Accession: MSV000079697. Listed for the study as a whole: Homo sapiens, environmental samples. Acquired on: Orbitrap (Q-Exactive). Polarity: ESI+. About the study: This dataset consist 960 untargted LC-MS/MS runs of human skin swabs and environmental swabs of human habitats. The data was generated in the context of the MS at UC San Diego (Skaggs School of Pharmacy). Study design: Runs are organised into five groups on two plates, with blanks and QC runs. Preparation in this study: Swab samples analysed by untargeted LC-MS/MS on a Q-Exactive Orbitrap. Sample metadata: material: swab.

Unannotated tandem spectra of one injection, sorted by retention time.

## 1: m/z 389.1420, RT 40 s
productMz <- c(389.1411, 362.1258, 332.1173, 314.1030, 302.1025, 167.0339, 149.0232, 86.0968)
abundance <- c(999, 10, 19, 7, 25, 42, 329, 35)

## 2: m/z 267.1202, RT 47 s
productMz <- c(245.0134, 244.8888, 226.0192, 209.1198, 209.0780, 203.0027, 177.0081, 167.0701, 136.0629, 123.0815, 123.0453, 121.0658, 120.0821, 113.9647, 110.0725, 109.0662, 107.0867, 99.0450, 95.0869, 95.0503, 85.0295, 81.0707)
abundance <- c(313, 424, 155, 174, 999, 187, 168, 716, 340, 494, 166, 168, 385, 150, 423, 314, 159, 288, 348, 315, 353, 182)

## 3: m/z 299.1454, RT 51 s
productMz <- c(299.1452, 281.1415, 273.0673, 255.0576, 241.1087, 215.0592, 205.0390, 191.0253, 187.1096, 187.0304, 183.1151, 173.0135, 143.1195, 139.0405, 116.0720, 111.0819, 109.0657, 99.0451, 97.0292, 95.0503, 86.0976, 84.0815)
abundance <- c(999, 31, 33, 64, 66, 24, 27, 70, 38, 73, 38, 30, 104, 29, 85, 28, 27, 33, 28, 66, 72, 30)

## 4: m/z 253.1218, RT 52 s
productMz <- c(253.1247, 237.1133, 235.1114, 213.9246, 207.1126, 167.0897, 166.0860, 162.0928, 125.0606, 123.0817, 123.0453, 121.0856, 120.0809, 107.0865, 103.0401, 97.0657, 95.0501, 93.0558, 89.0608, 87.0562, 87.0452, 85.0295)
abundance <- c(215, 29, 30, 64, 236, 144, 999, 35, 31, 30, 81, 74, 829, 32, 80, 57, 35, 71, 52, 28, 85, 70)

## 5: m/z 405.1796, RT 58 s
productMz <- c(360.1829, 359.1733, 342.1654, 341.1630, 323.1524, 264.0847, 263.0798, 246.0726, 245.0693, 235.0850, 227.0945, 227.0587, 218.0777, 217.0745, 217.0449, 200.0704, 199.0639, 167.0723, 139.0385)
abundance <- c(21, 83, 25, 90, 34, 23, 133, 130, 999, 75, 21, 169, 53, 552, 21, 27, 360, 21, 25)

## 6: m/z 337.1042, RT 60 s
productMz <- c(321.1164, 319.1078, 273.0838, 272.8278, 267.0748, 245.0692, 227.0626, 217.0739, 216.0463, 215.0365, 206.0952, 199.0671, 191.1199, 177.0517, 143.1083, 125.0974, 121.0413, 120.0820, 107.0863, 99.0456, 97.0296, 86.0972)
abundance <- c(325, 116, 126, 95, 408, 999, 151, 591, 165, 773, 528, 355, 105, 169, 133, 550, 103, 434, 115, 115, 89, 106)

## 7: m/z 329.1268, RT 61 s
productMz <- c(329.1312, 313.1316, 312.1256, 311.1160, 301.0540, 255.0467, 235.0886, 217.1209, 217.0746, 205.0383, 200.1051, 199.0671, 189.0453, 187.0277, 179.0359, 169.0184, 125.0978, 123.0456, 116.0723, 107.0866, 86.0977, 84.0455)
abundance <- c(455, 305, 115, 476, 98, 99, 121, 41, 999, 721, 54, 601, 38, 648, 50, 46, 164, 41, 137, 51, 110, 47)

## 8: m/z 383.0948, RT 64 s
productMz <- c(383.0945, 287.0217, 222.0465, 221.0417, 194.1098, 186.0477, 185.0419, 184.0750, 181.0517, 136.0765, 127.0404, 120.0821, 114.0925, 110.0724, 103.0402, 85.0295)
abundance <- c(999, 8, 14, 132, 9, 14, 185, 9, 8, 14, 15, 30, 13, 11, 14, 13)

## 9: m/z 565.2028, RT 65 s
productMz <- c(206.1005, 205.0969, 189.0740, 188.0705, 188.0471, 159.0936, 147.0656, 146.0600, 144.0806, 118.0665)
abundance <- c(43, 322, 136, 999, 31, 29, 22, 185, 42, 21)

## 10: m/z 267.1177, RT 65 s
productMz <- c(257.0826, 251.1282, 244.8890, 221.1306, 211.0307, 209.1192, 209.0806, 208.0999, 207.1020, 193.0199, 187.0288, 166.0861, 162.0921, 151.0768, 136.0633, 123.0814, 120.0809, 109.0659, 99.0450, 95.0868, 95.0503, 81.0708)
abundance <- c(73, 61, 95, 76, 177, 78, 111, 84, 78, 61, 88, 999, 61, 78, 216, 85, 555, 67, 93, 71, 154, 83)

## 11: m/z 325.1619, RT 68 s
productMz <- c(325.1615, 307.1495, 307.1217, 299.1045, 232.0279, 214.0176, 213.1264, 194.0920, 176.0834, 120.0824, 114.0926, 85.0295, 80.9092)
abundance <- c(999, 93, 22, 96, 26, 13, 19, 152, 26, 22, 26, 25, 12)

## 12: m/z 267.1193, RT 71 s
productMz <- c(267.1198, 249.1509, 216.8927, 211.0302, 209.1177, 209.0814, 167.0714, 166.0882, 136.0630, 125.0605, 123.0821, 120.0819, 119.0864, 109.0660, 99.0816, 99.0454, 95.0868, 95.0500, 85.0657, 85.0295, 81.0710, 79.0552)
abundance <- c(999, 16, 14, 17, 23, 42, 14, 33, 13, 14, 33, 13, 13, 28, 32, 44, 37, 17, 14, 12, 27, 13)

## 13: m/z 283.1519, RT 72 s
productMz <- c(283.1561, 265.1441, 265.1112, 243.0571, 239.1487, 233.0716, 225.1107, 225.0762, 215.0588, 177.1142, 152.0327, 139.0404, 137.0608, 133.0860, 121.0301, 114.0930, 109.0659, 107.0867, 99.0456, 95.0869, 89.0611, 84.9608)
abundance <- c(999, 15, 25, 40, 352, 20, 89, 17, 74, 40, 17, 18, 17, 179, 89, 19, 23, 15, 17, 20, 182, 15)

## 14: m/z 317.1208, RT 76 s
productMz <- c(317.1203, 300.1924, 259.1189, 218.1290, 217.1260, 216.1228, 200.1051, 176.0937, 159.0784, 159.0649, 155.0708, 150.0646, 149.0608, 142.1243, 116.0719, 113.0721, 102.0924, 99.0452, 87.0451, 86.0978, 85.0291, 84.0821)
abundance <- c(999, 54, 28, 10, 51, 190, 21, 32, 40, 38, 18, 19, 12, 32, 26, 10, 18, 11, 10, 32, 15, 31)

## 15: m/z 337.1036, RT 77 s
productMz <- c(281.1029, 246.8863, 229.0211, 199.0103, 184.1718, 181.0861, 129.1040, 109.0654, 93.0714, 86.0977, 84.0818, 84.0454)
abundance <- c(230, 198, 331, 201, 999, 197, 280, 173, 196, 663, 185, 170)

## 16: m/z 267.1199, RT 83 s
productMz <- c(251.1296, 246.0167, 245.0104, 244.8879, 227.0264, 227.0036, 209.0817, 209.0150, 199.0308, 191.1087, 181.0177, 167.1084, 123.0818, 123.0455, 121.0657, 113.9644, 112.0294, 111.0813, 109.0663, 99.0454, 95.0868, 85.0658)
abundance <- c(109, 184, 999, 93, 201, 152, 339, 298, 308, 98, 133, 89, 94, 239, 87, 135, 227, 94, 241, 285, 106, 102)

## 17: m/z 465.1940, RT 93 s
productMz <- c(465.1940, 449.1823, 318.1292, 317.1200, 267.1238, 265.1054, 251.0939, 223.0968, 179.0715, 164.0478, 155.0722, 139.0403, 133.0510, 123.0453, 120.0819, 115.0401, 97.0296, 90.9496, 86.0973)
abundance <- c(999, 7, 13, 98, 11, 10, 10, 10, 24, 9, 67, 9, 9, 7, 11, 25, 10, 5, 11)

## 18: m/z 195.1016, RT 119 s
productMz <- c(195.1039, 179.0701, 167.0702, 163.0753, 151.0753, 151.0389, 149.0959, 138.0661, 137.0962, 137.0597, 135.0804, 135.0443, 125.0599, 123.0806, 109.0650, 107.0858, 107.0495, 99.0444, 95.0859, 95.0496, 93.0704, 81.0705)
abundance <- c(999, 337, 542, 524, 433, 409, 249, 443, 356, 246, 597, 278, 257, 251, 354, 273, 970, 212, 202, 338, 331, 220)

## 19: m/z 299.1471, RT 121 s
productMz <- c(299.1512, 281.1419, 263.1275, 225.1100, 199.0959, 195.1011, 183.0791, 181.0856, 181.0497, 177.0568, 155.0701, 153.0910, 151.0395, 149.0979, 123.0807, 111.0807, 109.0651, 99.0444, 97.0652, 95.0860, 95.0496, 86.0969)
abundance <- c(999, 248, 196, 188, 237, 204, 183, 287, 206, 182, 350, 240, 309, 184, 193, 202, 311, 425, 239, 240, 435, 283)

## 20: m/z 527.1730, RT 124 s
productMz <- c(527.1728, 467.1565, 466.1819, 465.1722, 429.7187, 383.1376, 330.0919, 329.0894, 317.1436, 283.1504, 283.1223, 281.1376, 267.1598, 267.1281, 221.0803, 220.0735, 211.0781, 189.0545, 185.0437, 181.0509, 151.0407, 86.0974)
abundance <- c(999, 24, 23, 110, 14, 28, 17, 108, 21, 188, 34, 15, 57, 15, 27, 76, 52, 18, 25, 27, 27, 22)

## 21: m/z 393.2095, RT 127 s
productMz <- c(393.2092, 376.2639, 278.1608, 209.0787, 206.1539, 201.1259, 185.1667, 181.0512, 167.0721, 150.0932, 150.0264, 149.0972, 149.0233, 123.0456, 121.1028, 120.0822, 109.0656, 99.0451, 95.0502, 93.0712, 86.0969, 85.0296)
abundance <- c(999, 39, 289, 92, 69, 19, 39, 21, 39, 56, 180, 18, 286, 42, 55, 55, 19, 19, 38, 39, 94, 21)

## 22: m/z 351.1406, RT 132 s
productMz <- c(351.1410, 250.0812, 193.0647, 184.0589, 163.0769, 159.1159, 149.0974, 135.0820, 129.0560, 125.0977, 123.0820, 123.0456, 111.0454, 109.0663, 107.0869, 107.0494, 101.0610, 99.0443, 95.0505, 86.0972, 85.0295, 83.0502)
abundance <- c(999, 13, 11, 11, 5, 5, 9, 9, 10, 10, 13, 11, 11, 12, 10, 17, 10, 18, 11, 7, 5, 5)

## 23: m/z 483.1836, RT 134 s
productMz <- c(483.1835, 351.1425, 303.0853, 257.0844, 250.0775, 184.0730, 177.0205, 138.0629, 137.0597, 123.0455)
abundance <- c(999, 9, 12, 7, 7, 10, 6, 11, 23, 5)

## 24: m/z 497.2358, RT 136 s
productMz <- c(497.2351, 456.2843, 367.1096, 337.1428, 271.0960, 267.1601, 211.0773, 185.0804, 184.0758, 183.0821, 181.0496, 167.0728, 151.0404, 137.0597, 129.1040, 123.0450, 121.0658, 107.0502, 104.1082, 97.0297, 86.0974, 85.0296)
abundance <- c(999, 9, 11, 16, 183, 23, 9, 47, 23, 9, 50, 22, 20, 269, 8, 9, 8, 12, 9, 9, 12, 10)

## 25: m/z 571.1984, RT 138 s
productMz <- c(343.1016, 325.0914, 319.1170, 239.0912, 220.1048, 219.1014, 205.0859, 199.0596, 193.0858, 189.0909, 182.0528, 181.0494, 167.0702, 155.0702, 140.0468)
abundance <- c(25, 24, 36, 34, 51, 193, 33, 38, 23, 25, 109, 999, 75, 28, 20)

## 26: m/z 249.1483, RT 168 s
productMz <- c(249.1508, 231.1377, 191.1062, 189.1271, 187.0753, 173.0961, 163.1114, 161.0959, 159.0801, 149.0962, 145.1010, 135.0803, 133.1012, 131.0855, 125.0963, 123.0806, 111.0805, 109.0650, 107.0858, 99.0443, 95.0859, 93.0703)
abundance <- c(999, 344, 372, 296, 247, 209, 207, 222, 329, 235, 210, 234, 286, 284, 240, 291, 227, 265, 272, 307, 220, 262)

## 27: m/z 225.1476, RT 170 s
productMz <- c(225.1464, 209.1534, 207.1378, 189.1271, 167.1066, 151.1115, 149.0960, 137.0960, 133.1010, 125.0961, 123.0806, 121.1012, 119.0856, 109.1014, 109.0650, 107.0858, 99.0444, 97.0652, 95.0860, 95.0495, 93.0703, 81.0704)
abundance <- c(863, 253, 999, 223, 518, 292, 390, 371, 248, 333, 450, 320, 243, 453, 262, 316, 572, 217, 238, 222, 272, 207)

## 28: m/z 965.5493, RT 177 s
productMz <- c(965.5490)
abundance <- c(999)

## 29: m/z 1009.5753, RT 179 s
productMz <- c(1009.5747, 181.0513)
abundance <- c(999, 5)

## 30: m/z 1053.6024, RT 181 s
productMz <- c(1053.6011, 151.0402)
abundance <- c(999, 5)

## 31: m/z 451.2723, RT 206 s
productMz <- c(451.2693, 433.2587, 393.2248, 335.1852, 251.1247, 231.1215, 213.1109, 165.0903, 153.0906, 137.0596, 135.0804, 125.0964, 123.0803, 123.0434, 111.0805, 109.0652, 107.0859, 99.0444, 95.0859, 89.0602, 83.0861, 81.0703)
abundance <- c(999, 57, 47, 71, 64, 34, 36, 34, 37, 41, 33, 59, 43, 29, 34, 53, 44, 42, 40, 43, 31, 37)

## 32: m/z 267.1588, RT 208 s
productMz <- c(267.1617, 249.1480, 231.1376, 209.1170, 191.1066, 181.1220, 163.1114, 149.0962, 147.1166, 123.0804, 121.1014, 111.0805, 109.0650, 107.0858, 105.0702, 101.0602, 99.0444, 97.0652, 95.0859, 93.0703, 85.0653, 81.0704)
abundance <- c(999, 616, 456, 545, 459, 695, 410, 443, 422, 473, 648, 495, 478, 765, 487, 406, 822, 573, 622, 643, 475, 559)

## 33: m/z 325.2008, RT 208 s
productMz <- c(183.1016, 163.1116, 153.0907, 149.0959, 137.0961, 137.0596, 135.0822, 125.0961, 123.0805, 121.1013, 119.0857, 109.0651, 107.0857, 99.0444, 97.0652, 95.0859, 95.0495, 93.0703, 91.0547, 86.0969, 83.0496, 81.0704)
abundance <- c(739, 378, 398, 464, 411, 426, 404, 430, 744, 409, 424, 549, 583, 627, 451, 620, 441, 504, 878, 999, 476, 489)

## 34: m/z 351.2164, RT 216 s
productMz <- c(351.2143, 333.2048, 293.1739, 209.1168, 183.1017, 165.0909, 149.0964, 147.1167, 125.0962, 123.0806, 121.1014, 119.0870, 111.0808, 109.0650, 107.0858, 101.0601, 99.0810, 99.0444, 95.0860, 95.0497, 93.0704, 81.0703)
abundance <- c(999, 159, 184, 138, 172, 113, 125, 103, 113, 130, 98, 101, 108, 150, 187, 117, 103, 197, 133, 101, 152, 112)

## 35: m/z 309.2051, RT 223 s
productMz <- c(309.2088, 291.1944, 273.1880, 223.1326, 205.1221, 193.1221, 163.1115, 155.1064, 153.0908, 145.1010, 137.0960, 133.1010, 127.1117, 125.0961, 123.0806, 109.1014, 109.0650, 107.0859, 99.0444, 95.0860, 93.0703, 81.0704)
abundance <- c(514, 659, 200, 752, 999, 198, 282, 222, 203, 203, 223, 196, 424, 351, 332, 205, 348, 366, 676, 229, 218, 204)

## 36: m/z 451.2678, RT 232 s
productMz <- c(451.2679, 433.2584, 419.2398, 309.1671, 251.1247, 249.1460, 191.1058, 165.0901, 163.1113, 149.0960, 137.0600, 125.0961, 123.0806, 119.0857, 109.1013, 109.0652, 107.0858, 99.0445, 95.0860, 95.0497, 93.0711, 81.0705)
abundance <- c(999, 80, 63, 71, 36, 35, 34, 40, 34, 36, 54, 56, 39, 38, 37, 46, 55, 57, 48, 34, 35, 33)

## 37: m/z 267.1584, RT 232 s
productMz <- c(267.1617, 249.1482, 231.1416, 209.1207, 149.0984, 147.1189, 125.0980, 123.0823, 121.1030, 119.0873, 111.0821, 109.1030, 109.0665, 107.0873, 99.0821, 99.0457, 97.0665, 95.0871, 95.0508, 93.0714, 85.0654, 81.0714)
abundance <- c(999, 130, 100, 143, 80, 81, 94, 113, 109, 83, 86, 89, 112, 140, 84, 142, 87, 121, 89, 113, 93, 145)

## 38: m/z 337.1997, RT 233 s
productMz <- c(337.1979, 307.0962, 183.1017, 151.1135, 149.0957, 137.0977, 135.0802, 133.1014, 127.1121, 125.0961, 125.0597, 123.0806, 121.1013, 119.0855, 109.1015, 109.0650, 107.0858, 99.0445, 95.0859, 95.0494, 93.0703, 81.0703)
abundance <- c(999, 102, 78, 68, 75, 69, 71, 86, 66, 105, 72, 131, 73, 69, 94, 140, 136, 112, 156, 87, 105, 115)

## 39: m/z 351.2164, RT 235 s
productMz <- c(351.2141, 333.2096, 209.1163, 165.0908, 149.0962, 147.1169, 137.0975, 135.0807, 133.1011, 125.0962, 123.0806, 121.1013, 119.0855, 111.0818, 109.1015, 109.0651, 107.0858, 105.0701, 99.0444, 95.0859, 93.0703, 81.0704)
abundance <- c(999, 94, 89, 87, 107, 101, 88, 96, 85, 170, 135, 96, 117, 93, 106, 127, 135, 91, 151, 131, 138, 132)

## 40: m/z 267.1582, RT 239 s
productMz <- c(267.1565, 249.1479, 231.1374, 209.1174, 191.1064, 167.1062, 135.1166, 133.1009, 125.0959, 123.0804, 121.1013, 111.0806, 109.0649, 109.0285, 107.0857, 99.0808, 99.0444, 95.0859, 95.0495, 93.0703, 85.0653, 81.0704)
abundance <- c(999, 400, 351, 365, 235, 195, 326, 222, 254, 260, 236, 225, 309, 310, 371, 211, 433, 328, 234, 334, 234, 291)

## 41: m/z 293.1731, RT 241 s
productMz <- c(293.1769, 275.2047, 149.0959, 147.1167, 135.0803, 133.1012, 127.1117, 125.0961, 123.0805, 123.0418, 121.1013, 119.0856, 111.0807, 109.1015, 109.0651, 107.0858, 105.0702, 99.0808, 99.0444, 95.0859, 93.0703, 81.0704)
abundance <- c(999, 459, 486, 561, 390, 475, 436, 453, 635, 382, 439, 430, 373, 443, 396, 681, 377, 471, 629, 620, 655, 430)

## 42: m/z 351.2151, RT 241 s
productMz <- c(351.2141, 333.2101, 163.1116, 149.0960, 147.1167, 145.1010, 133.1027, 125.0960, 123.0806, 121.1013, 119.0856, 109.1014, 109.0651, 107.0858, 105.0703, 99.0808, 99.0444, 95.0860, 95.0504, 93.0704, 85.0653, 81.0704)
abundance <- c(999, 71, 67, 75, 67, 74, 67, 111, 100, 94, 92, 85, 93, 130, 73, 66, 132, 168, 73, 102, 67, 104)

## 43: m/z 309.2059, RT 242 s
productMz <- c(309.2093, 293.2150, 291.1949, 273.1890, 263.0801, 245.0690, 151.1117, 149.0960, 135.0804, 133.1012, 125.0961, 123.0806, 121.1012, 119.0856, 109.1013, 109.0651, 107.0858, 99.0809, 99.0444, 95.0859, 93.0703, 81.0705)
abundance <- c(690, 479, 999, 467, 539, 741, 482, 507, 453, 615, 711, 792, 437, 493, 489, 554, 775, 612, 836, 779, 663, 594)

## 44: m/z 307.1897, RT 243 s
productMz <- c(307.1932, 291.1999, 289.1840, 273.1891, 263.0798, 248.1640, 245.0733, 221.1204, 149.0959, 135.0804, 125.0961, 123.0806, 121.1012, 121.0663, 109.0650, 107.0859, 99.0808, 99.0444, 95.0858, 95.0496, 93.0704, 81.0704)
abundance <- c(999, 789, 410, 390, 572, 382, 680, 442, 424, 420, 412, 556, 390, 373, 432, 505, 385, 679, 625, 496, 441, 404)

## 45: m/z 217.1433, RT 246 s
productMz <- c(217.1463, 189.0934, 173.0118, 171.1400, 171.1036, 161.0980, 159.1167, 159.0823, 153.0907, 135.0804, 131.0854, 127.1131, 126.0993, 125.0962, 109.1016, 107.0858, 97.1015, 95.0858, 93.0704, 83.0860, 81.0704, 79.0548)
abundance <- c(531, 129, 164, 132, 92, 102, 244, 87, 286, 279, 113, 108, 111, 999, 160, 479, 912, 127, 158, 281, 193, 158)

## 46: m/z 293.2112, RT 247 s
productMz <- c(293.2152, 275.2045, 209.1171, 163.1117, 151.1116, 149.0959, 133.1011, 127.1117, 125.0961, 123.0805, 121.1012, 119.0856, 109.1014, 109.0650, 107.0858, 105.0701, 99.0807, 99.0443, 95.0859, 95.0495, 93.0703, 81.0704)
abundance <- c(999, 279, 202, 236, 633, 308, 256, 303, 235, 291, 244, 260, 263, 240, 420, 261, 304, 215, 323, 494, 377, 289)

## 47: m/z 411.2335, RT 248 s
productMz <- c(411.2349, 251.1257, 240.1585, 205.1225, 195.0992, 183.1006, 155.1064, 149.0961, 133.1011, 127.1118, 125.0962, 123.0805, 121.1013, 119.0857, 109.1015, 109.0651, 107.0858, 99.0444, 95.0859, 93.0704, 83.0496, 81.0704)
abundance <- c(999, 69, 70, 63, 102, 79, 64, 61, 62, 70, 134, 102, 100, 60, 139, 87, 122, 105, 87, 91, 62, 82)

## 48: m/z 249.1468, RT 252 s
productMz <- c(249.1499, 233.1533, 175.1112, 167.0464, 153.0908, 149.0959, 145.1009, 135.0804, 133.1027, 131.0854, 123.0805, 121.1015, 121.0650, 119.0857, 109.1013, 109.0651, 107.0858, 99.0443, 95.0860, 93.0703, 83.0497, 81.0704)
abundance <- c(999, 246, 136, 202, 210, 141, 147, 167, 152, 127, 140, 141, 268, 140, 161, 140, 209, 156, 212, 231, 137, 166)

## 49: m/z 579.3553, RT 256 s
productMz <- c(579.3517, 521.3102, 463.2670, 437.2512, 363.2160, 227.1268, 184.0732, 133.0859, 125.0961, 123.0806, 111.0804, 109.0650, 107.0859, 99.0441, 97.1013, 95.0859, 95.0497, 93.0703, 89.0601, 83.0862, 81.0704, 79.0547)
abundance <- c(999, 125, 154, 149, 122, 124, 162, 161, 291, 151, 117, 131, 211, 123, 113, 172, 115, 146, 226, 145, 150, 114)

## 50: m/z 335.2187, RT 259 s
productMz <- c(317.2145, 151.1116, 149.0980, 147.1169, 135.0803, 133.1011, 127.0755, 125.0963, 123.0807, 121.1012, 119.0857, 111.0807, 109.1015, 107.0856, 105.0702, 99.0808, 99.0445, 95.0859, 95.0495, 93.0704, 85.0652, 81.0705)
abundance <- c(493, 704, 667, 437, 511, 562, 583, 929, 664, 571, 618, 545, 661, 850, 728, 466, 733, 977, 534, 999, 515, 910)

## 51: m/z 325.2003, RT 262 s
productMz <- c(325.2044, 307.1948, 289.1842, 275.1159, 163.1118, 153.0910, 149.0959, 135.0804, 133.1012, 125.0962, 123.0807, 121.1014, 109.1014, 109.0652, 107.0859, 99.0809, 99.0444, 95.0859, 95.0496, 93.0704, 83.0497, 81.0704)
abundance <- c(841, 696, 615, 927, 492, 514, 615, 572, 579, 656, 704, 649, 631, 702, 999, 662, 840, 954, 662, 766, 528, 720)

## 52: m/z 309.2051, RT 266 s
productMz <- c(309.2089, 293.2155, 291.1996, 275.2046, 205.1218, 193.1224, 163.1134, 151.1115, 133.1011, 127.1117, 125.0960, 123.0805, 109.1014, 109.0649, 107.0860, 99.0807, 99.0444, 95.0859, 95.0496, 93.0704, 85.0652, 81.0704)
abundance <- c(783, 506, 999, 453, 451, 521, 476, 458, 487, 521, 562, 647, 479, 541, 745, 655, 847, 774, 465, 669, 511, 727)

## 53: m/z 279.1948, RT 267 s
productMz <- c(261.1848, 163.1116, 153.0911, 151.1116, 149.0234, 145.1012, 135.0806, 133.1011, 125.0960, 123.0807, 121.1013, 109.1014, 109.0650, 107.0858, 105.0703, 99.0807, 99.0444, 97.0654, 95.0859, 95.0495, 93.0703, 81.0704)
abundance <- c(576, 471, 351, 983, 465, 346, 384, 374, 359, 375, 406, 513, 591, 609, 387, 523, 335, 311, 999, 501, 505, 968)

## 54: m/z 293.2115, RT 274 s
productMz <- c(293.2153, 275.1999, 177.1637, 151.1116, 149.1326, 149.0961, 135.1168, 133.1011, 125.0961, 123.0806, 121.1013, 119.0856, 109.1014, 107.0858, 105.0702, 99.0809, 99.0444, 95.0859, 95.0496, 93.0703, 81.0704, 79.0548)
abundance <- c(760, 856, 809, 705, 370, 460, 418, 443, 783, 527, 736, 456, 529, 999, 449, 384, 390, 844, 632, 632, 714, 369)

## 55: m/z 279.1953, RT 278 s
productMz <- c(279.1991, 261.1852, 183.1020, 165.0908, 149.1322, 149.0234, 135.1168, 133.1011, 127.1119, 125.0598, 121.1013, 119.0857, 111.1170, 109.1014, 109.0650, 107.0858, 105.0702, 99.0807, 97.0652, 95.0859, 93.0703, 81.0704)
abundance <- c(944, 369, 350, 427, 423, 413, 563, 418, 584, 922, 672, 368, 500, 725, 475, 613, 363, 391, 393, 999, 598, 832)

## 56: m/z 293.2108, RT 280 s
productMz <- c(277.2202, 277.1839, 275.1999, 177.1272, 163.1116, 159.1167, 151.1116, 149.0959, 147.1167, 137.0959, 133.1012, 125.0961, 123.0805, 121.1012, 119.0856, 109.1014, 107.0858, 99.0808, 95.0859, 95.0495, 93.0703, 81.0704)
abundance <- c(598, 432, 822, 489, 709, 484, 997, 493, 437, 501, 707, 597, 491, 596, 524, 586, 710, 714, 999, 595, 753, 881)

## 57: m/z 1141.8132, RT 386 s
productMz <- c(1141.8175, 398.2722, 392.4601, 257.8317, 173.1557, 133.0872, 117.0924, 115.1124, 89.0608, 87.0453)
abundance <- c(999, 31, 36, 32, 36, 46, 39, 35, 121, 32)

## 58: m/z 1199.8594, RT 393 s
productMz <- c(1199.8562, 1111.1118, 826.5332, 780.4598, 312.8132, 174.1593, 173.1557, 123.0257, 117.0924, 115.1124, 89.0608, 83.0862)
abundance <- c(999, 17, 15, 15, 15, 25, 30, 12, 27, 31, 28, 13)

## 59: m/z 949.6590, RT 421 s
productMz <- c(949.6572, 882.5974, 579.9685, 501.5177, 269.2502, 177.1138, 133.0866, 117.0918, 89.0603, 87.0451)
abundance <- c(999, 15, 13, 13, 15, 15, 30, 13, 107, 18)

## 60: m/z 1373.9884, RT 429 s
productMz <- c(1373.9796, 129.0826, 115.1127, 107.0991)
abundance <- c(999, 67, 59, 58)

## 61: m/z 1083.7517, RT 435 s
productMz <- c(1083.7516, 941.7012, 628.7234, 346.6658, 275.3343, 225.2558, 133.0880, 89.0605)
abundance <- c(999, 6, 7, 6, 5, 5, 5, 7)

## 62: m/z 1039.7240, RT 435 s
productMz <- c(1039.7249, 89.0610)
abundance <- c(999, 13)

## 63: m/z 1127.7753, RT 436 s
productMz <- c(1127.7789, 862.5104, 837.2932, 831.5826, 788.6905, 652.5592, 634.2572, 277.7820, 236.0370, 96.9755, 89.9711, 89.0603)
abundance <- c(999, 12, 13, 14, 11, 12, 12, 9, 10, 9, 8, 9)
